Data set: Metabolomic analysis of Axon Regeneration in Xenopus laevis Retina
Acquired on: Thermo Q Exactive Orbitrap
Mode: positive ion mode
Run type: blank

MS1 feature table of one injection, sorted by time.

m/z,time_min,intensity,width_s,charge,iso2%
139.1228,12.91,4.2e4,5,-,-
493.3130,12.91,4.0e4,3,1,-
259.1512,12.91,4.0e4,6,-,-
344.2274,12.91,3.8e4,6,-,-
315.1774,12.91,3.8e4,6,-,-
146.1174,12.91,3.7e4,6,-,-
257.3029,12.91,3.7e4,3,-,-
229.1408,12.91,3.7e4,3,-,-
250.2009,12.91,3.6e4,6,-,-
245.1357,12.91,3.5e4,3,-,-
155.1541,12.91,3.5e4,3,-,-
102.0917,12.96,1.8e5,3,1,-
102.1281,12.96,1.4e5,4,1,-
83.0609,12.96,1.1e5,3,1,-
86.0969,12.96,9.1e4,3,-,-
79.9903,12.96,7.4e4,3,-,-
88.1126,12.96,6.8e4,3,-,-
111.0919,12.96,4.8e4,5,-,-
113.1075,13.08,2.5e5,5,1,-
337.1458,13.08,2.4e5,5,1,-
279.0836,13.08,2.2e5,5,-,-
331.2085,13.08,2.1e5,5,1,-
256.2994,13.08,1.8e5,5,-,-
217.1044,13.08,1.5e5,3,1,-
127.1230,13.08,1.2e5,4,-,-
325.1540,13.08,1.1e5,5,1,-
125.1074,13.08,1.1e5,4,1,-
261.1305,13.08,1.0e5,4,-,-
305.1565,13.08,9.3e4,5,1,-
278.1170,13.08,7.5e4,5,-,-
301.0747,13.08,7.4e4,5,1,-
255.1562,13.08,5.8e4,4,-,-
349.1827,13.08,5.5e4,4,-,-
341.2656,13.08,4.6e4,5,1,-
511.0848,13.08,4.5e4,5,-,-
226.9511,13.08,4.3e4,5,-,-
327.2500,13.08,4.2e4,4,1,-
350.1662,13.08,3.7e4,5,-,-
314.2013,13.08,3.6e4,5,-,-
144.9820,13.14,5.4e5,6,-,-
102.0917,13.16,2.0e5,3,1,-
102.1280,13.16,1.8e5,3,1,-
86.0969,13.16,1.2e5,3,1,-
83.0609,13.16,1.2e5,3,-,-
88.1126,13.16,9.5e4,3,-,-
75.1004,13.16,9.2e4,3,-,-
79.9903,13.16,7.2e4,3,-,-
105.1106,13.16,5.1e4,3,-,-
324.1506,13.22,5.2e5,3,1,2
277.1136,13.22,3.9e5,3,1,-
353.1447,13.22,3.8e5,3,1,4
313.1979,13.22,3.7e5,3,1,-
113.1075,13.22,3.7e5,3,1,-
298.3099,13.22,2.9e5,3,1,-
215.1251,13.22,2.8e5,3,1,-
331.2084,13.22,2.7e5,3,1,-
337.1457,13.22,2.5e5,3,1,2
332.3305,13.22,2.2e5,6,1,3
282.3150,13.22,2.0e5,3,1,-
304.2993,13.22,1.9e5,3,1,-
217.1044,13.22,1.8e5,3,1,-
256.2994,13.22,1.8e5,3,1,-
296.2426,13.22,1.6e5,3,1,-
300.3255,13.22,1.5e5,3,1,-
127.1230,13.22,1.4e5,3,-,-
308.2426,13.22,1.2e5,3,1,-
261.1305,13.22,1.2e5,3,1,-
251.1849,13.22,1.2e5,3,1,-
305.1565,13.22,1.2e5,3,1,-
125.1073,13.22,1.2e5,3,-,-
268.2114,13.22,1.0e5,3,1,-
387.0864,13.22,9.8e4,3,1,11
371.0916,13.22,9.8e4,3,-,-
342.1012,13.22,9.6e4,6,-,-
271.1511,13.22,8.5e4,3,1,-
336.2738,13.22,8.4e4,3,1,-
341.2656,13.22,7.9e4,3,1,-
255.1562,13.22,7.5e4,3,1,-
349.1827,13.22,7.2e4,3,1,-
296.2943,13.22,7.0e4,3,1,-
301.0747,13.22,6.5e4,3,1,-
327.2500,13.22,6.1e4,3,-,-
391.1926,13.22,5.8e4,3,1,-
167.1541,13.22,5.8e4,3,1,-
173.0783,13.22,5.8e4,3,-,-
259.1512,13.22,5.5e4,3,-,-
226.9511,13.22,5.1e4,3,-,-
360.3618,13.22,4.9e4,6,1,-
139.1228,13.22,4.9e4,3,-,-
280.0867,13.22,4.9e4,3,-,-
355.2812,13.22,4.8e4,3,-,-
240.1801,13.22,4.6e4,3,-,-
350.1662,13.22,4.4e4,3,1,13
479.0949,13.22,4.4e4,3,-,-
111.0919,13.22,4.3e4,3,-,-
346.3098,13.22,4.2e4,3,-,-
405.0526,13.22,4.0e4,3,1,29
493.3127,13.22,4.0e4,3,1,-
315.1773,13.22,3.9e4,3,-,-
344.2273,13.22,3.9e4,3,1,-
393.2087,13.22,3.8e4,3,-,-
141.1021,13.22,3.8e4,3,-,-
371.2397,13.22,3.8e4,3,1,-
300.2012,13.22,3.7e4,3,1,-
380.2131,13.22,3.6e4,3,1,-
245.1356,13.22,3.6e4,3,-,-
74.0970,13.30,4.3e5,10,-,-
102.1280,13.41,4.1e5,3,-,-
86.0969,13.41,3.2e5,4,-,-
88.1125,13.41,2.1e5,3,-,-
83.0609,13.41,1.9e5,3,-,-
105.1106,13.41,1.2e5,3,-,-
79.9903,13.41,1.1e5,6,-,-
111.0919,13.41,1.0e5,3,-,-
95.0607,13.41,8.1e4,3,-,-
100.1124,13.41,6.3e4,3,-,-
81.0453,13.41,5.8e4,3,-,-
97.0764,13.41,5.3e4,3,-,-
114.1279,13.41,4.9e4,3,-,-
106.0459,13.41,4.6e4,3,-,-
123.0791,13.41,4.5e4,3,-,-
90.0918,13.41,4.0e4,3,-,-
85.0765,13.41,4.0e4,4,-,-
277.1136,13.42,5.0e5,4,1,-
353.1447,13.42,4.4e5,6,1,4
215.1251,13.42,4.2e5,6,1,-
298.3099,13.42,3.8e5,6,1,-
279.0837,13.42,3.3e5,6,1,12
313.1979,13.42,3.1e5,6,1,-
331.2084,13.42,3.0e5,6,1,-
337.1457,13.42,2.9e5,6,1,-
332.3305,13.42,2.8e5,6,-,-
282.3150,13.42,2.7e5,6,1,-
304.2993,13.42,2.4e5,4,1,-
217.1043,13.42,2.3e5,6,1,-
256.2994,13.42,2.2e5,4,1,-
300.3255,13.42,1.9e5,4,1,-
127.1229,13.42,1.9e5,4,1,-
296.2426,13.42,1.7e5,6,1,-
125.1073,13.42,1.6e5,4,1,-
261.1304,13.42,1.4e5,4,1,-
371.0916,13.42,1.3e5,6,1,-
305.1564,13.42,1.3e5,4,1,-
301.0747,13.42,1.3e5,3,1,-
251.1848,13.42,1.3e5,4,1,-
387.0864,13.42,1.1e5,6,1,11
271.1511,13.42,1.1e5,6,1,9
268.2113,13.42,1.0e5,6,-,-
196.2057,13.42,9.6e4,6,1,-
173.0782,13.42,9.1e4,7,-,-
296.2942,13.42,8.2e4,6,-,-
349.1826,13.42,8.0e4,6,-,-
167.1541,13.42,7.7e4,4,1,-
336.2737,13.42,7.6e4,4,1,-
341.2656,13.42,7.1e4,6,1,-
139.1228,13.42,7.1e4,4,-,-
360.3617,13.42,7.0e4,6,1,-
557.1785,13.42,6.9e4,7,1,9
255.1562,13.42,6.8e4,6,1,-
289.1406,13.42,6.2e4,6,-,-
240.1801,13.42,6.0e4,6,-,-
350.1661,13.42,5.8e4,6,1,13
511.0847,13.42,5.8e4,7,-,-
226.9511,13.42,5.7e4,6,-,-
327.2500,13.42,5.6e4,6,1,-
259.1512,13.42,5.6e4,6,1,-
346.3098,13.42,5.5e4,6,-,-
391.1926,13.42,5.3e4,6,1,-
278.0667,13.42,5.2e4,3,2,-
479.0948,13.42,5.2e4,6,1,11
146.1174,13.42,5.1e4,6,-,-
312.2891,13.42,4.6e4,6,1,-
405.0525,13.42,4.5e4,4,-,-
380.2130,13.42,4.5e4,6,-,-
315.1773,13.42,4.5e4,6,1,-
344.2273,13.42,4.5e4,7,1,-
245.1355,13.42,4.4e4,6,-,-
213.1094,13.42,4.3e4,6,-,-
300.2012,13.42,4.3e4,6,-,-
187.0938,13.42,4.2e4,6,-,-
393.2087,13.42,4.2e4,6,1,-
250.2009,13.42,4.1e4,6,-,-
153.1384,13.42,4.1e4,6,-,-
318.2786,13.42,4.1e4,6,-,-
270.2787,13.42,4.0e4,6,-,-
229.1407,13.42,3.9e4,6,-,-
280.2994,13.42,3.9e4,6,1,-
193.1333,13.42,3.8e4,6,-,-
155.1541,13.42,3.8e4,6,-,-
355.2812,13.42,3.7e4,6,-,-
222.1696,13.42,3.6e4,4,-,-
576.4096,13.42,3.6e4,4,-,-
602.2363,13.42,3.6e4,7,-,-
141.1020,13.42,3.5e4,4,-,-
144.9820,13.46,5.3e5,7,-,-
74.0970,13.47,5.4e5,6,-,-
146.9801,13.55,3.2e5,16,-,-
102.0917,13.59,5.2e5,4,1,-
102.1280,13.59,4.1e5,4,1,-
86.0969,13.59,3.8e5,4,-,-
